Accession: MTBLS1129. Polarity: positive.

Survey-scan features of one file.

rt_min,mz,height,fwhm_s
3.57,546.277,2.2e3,4
3.57,614.000,2.1e3,3
3.57,245.914,2.6e3,19
3.57,921.490,2.0e3,3
3.58,229.142,2.0e3,8
3.58,209.201,2.8e3,3
3.60,695.882,7.7e3,2
3.60,714.857,3.7e3,2
3.60,706.874,3.5e3,2
3.60,476.906,3.4e3,2
3.60,274.965,3.1e3,48
3.60,613.342,3.1e3,2
3.60,236.999,2.9e3,32
3.60,665.421,2.4e3,2
3.61,885.413,2.4e3,3
3.61,725.554,2.2e3,15
3.61,723.512,2.1e3,1
3.61,894.650,7.7e3,2
3.61,236.168,5.9e3,4
3.61,894.399,4.3e3,2
3.61,904.389,3.1e3,2
3.61,885.164,2.6e3,2
3.61,900.389,2.5e3,2
3.61,900.141,2.3e3,2
3.61,771.905,2.0e3,2
3.62,282.903,3.7e3,2
3.62,904.132,3.5e3,2
3.62,687.432,2.4e3,2
3.62,217.104,9.0e3,3
3.62,295.049,5.3e3,3
3.63,199.131,5.8e3,2
3.63,118.064,7.7e3,2
3.63,245.917,2.5e3,3
3.64,312.153,2.1e3,2
3.65,371.264,5.2e3,21
3.65,234.203,3.8e3,3
3.65,704.577,3.6e3,21
3.65,167.549,3.0e3,34
3.65,256.951,2.9e3,2
3.65,249.915,2.2e3,3
3.65,184.003,1.1e4,259
3.65,331.202,1.0e4,2
3.65,278.027,2.1e3,43
3.66,56.966,2.3e3,118
3.66,731.457,2.2e3,2
3.66,257.975,6.7e3,18
3.66,371.766,2.3e3,14
3.67,703.573,8.4e3,22
3.67,173.930,2.6e3,116
3.67,753.470,2.0e3,2
3.68,272.933,9.9e3,7
3.68,709.350,4.3e3,3
3.68,958.922,2.0e3,2
3.68,718.684,2.8e3,3
3.68,798.941,2.5e3,3
3.68,704.028,2.3e3,3
3.69,696.699,7.6e3,3
3.69,532.516,3.5e3,3
3.69,256.954,3.3e3,17
3.69,532.268,3.1e3,3
3.69,799.096,2.6e3,3
3.69,958.726,2.2e3,3
3.69,523.004,2.1e3,2
3.71,241.999,2.1e3,3
3.72,282.907,4.3e3,24
3.72,537.680,2.4e3,2
3.72,238.159,2.3e3,2
3.72,913.398,2.3e3,2
3.72,913.648,2.2e3,3
3.73,903.917,2.0e3,3
3.73,73.532,2.3e3,84
3.73,552.353,2.2e3,2
3.74,659.343,2.6e3,4
3.75,344.874,3.6e3,59
3.75,245.914,2.6e3,23
3.75,567.030,2.4e3,2
3.75,218.151,4.7e3,32
3.76,231.907,5.9e3,80
3.76,154.004,2.6e3,67
3.76,169.976,2.3e3,49
3.76,264.121,7.0e3,3
3.77,272.933,9.8e3,106
3.77,236.999,2.8e3,16
3.78,118.121,7.8e3,14
3.79,270.185,6.6e3,3
3.79,218.974,2.4e3,19
3.79,385.147,8.7e3,2
3.79,401.115,2.1e3,2
3.80,282.903,3.7e3,3
3.80,732.552,2.9e3,19
3.80,461.148,8.4e3,2
3.80,391.162,5.6e3,2
3.80,439.167,4.2e3,2
3.80,759.571,3.9e3,24
3.82,204.175,3.8e3,3
3.83,260.925,2.8e3,105
3.83,676.798,5.2e3,3
3.83,315.177,4.4e3,3
3.83,657.823,4.1e3,2
3.84,249.915,2.2e3,11
3.85,412.781,2.4e3,8
3.86,389.252,2.5e3,4
3.86,353.232,8.1e3,3
3.86,409.189,2.7e3,2
3.86,298.040,2.7e3,8
3.86,168.025,2.2e3,4
3.86,478.327,2.2e3,23
3.86,335.221,2.1e3,2
3.86,754.505,2.1e3,2
3.86,241.995,2.1e3,3
3.87,393.223,5.3e3,3
3.87,317.210,3.6e3,3
3.87,115.962,2.1e3,57
3.88,398.760,2.4e3,26
3.89,118.064,6.6e3,21
3.89,971.247,2.0e3,2
3.90,781.554,2.3e3,9
3.91,758.567,7.6e3,23
3.91,974.110,2.3e3,1
3.91,762.589,2.2e3,9
3.92,724.522,2.5e3,9
3.92,973.906,2.4e3,2
3.93,811.595,3.2e3,5
3.93,298.043,2.5e3,28
3.94,785.585,3.0e3,7
3.94,788.610,2.7e3,3
3.94,734.567,2.8e3,17
3.95,780.549,4.6e3,9
3.95,786.599,1.1e4,19
3.95,809.583,5.1e3,6
3.96,806.563,3.5e3,9
3.96,400.271,2.5e3,26
3.96,784.581,5.6e3,18
3.96,890.708,3.8e3,2
3.97,810.597,4.9e3,20
3.97,757.457,4.3e3,3
3.97,724.531,3.0e3,3
3.97,760.209,2.6e3,2
3.97,725.549,2.6e3,6
3.97,238.178,2.5e3,2
3.97,757.305,5.6e3,3
3.97,797.213,3.5e3,3
3.98,808.581,7.7e3,10
3.98,841.504,4.2e3,3
3.98,788.621,2.9e3,2
3.98,658.570,2.8e3,3
3.99,724.524,2.8e3,8
3.99,249.915,2.0e3,3
3.99,787.604,5.4e3,19
3.99,725.536,2.3e3,5
4.00,890.887,3.7e3,3
4.00,672.173,2.8e3,1
4.00,812.620,2.1e3,4
4.00,832.579,2.1e3,4
4.01,260.922,2.4e3,3
4.01,682.930,2.1e3,2
4.01,280.097,4.2e3,1
4.02,257.975,4.9e3,9
4.02,757.198,3.9e3,3
4.02,282.907,3.6e3,8
4.02,694.188,3.3e3,2
4.02,693.939,2.5e3,2
4.02,559.951,2.2e3,2
4.03,949.255,3.8e3,3
4.03,567.965,3.5e3,2
4.03,412.777,2.8e3,31
4.03,568.952,2.7e3,1
4.03,890.650,2.6e3,3
4.03,688.640,2.2e3,4
4.03,576.569,4.7e3,2
4.03,716.200,4.4e3,2
4.03,576.769,3.7e3,2
4.03,577.760,3.5e3,2
4.03,715.951,3.2e3,2
4.03,576.367,3.1e3,2
4.03,703.573,2.4e3,5
4.03,568.551,2.4e3,1
4.03,717.691,2.3e3,2
4.03,948.587,2.2e3,2
4.04,577.358,3.4e3,2
4.04,728.196,3.1e3,3
4.04,585.772,2.9e3,2
4.04,585.372,5.6e3,2
4.04,585.574,5.5e3,2
4.04,586.364,5.0e3,2
4.04,727.205,4.9e3,2
4.04,585.171,4.5e3,2
4.04,586.564,4.1e3,2
4.04,586.161,3.7e3,2
4.04,728.444,3.6e3,2
4.04,726.955,3.4e3,3
4.04,963.601,3.4e3,2
4.04,587.359,2.2e3,1
4.05,594.177,7.0e3,2
4.05,594.381,6.3e3,2
4.05,595.170,6.1e3,2
4.05,593.977,5.7e3,2
4.05,738.211,5.5e3,3
4.05,595.370,4.6e3,2
4.05,750.459,3.6e3,2
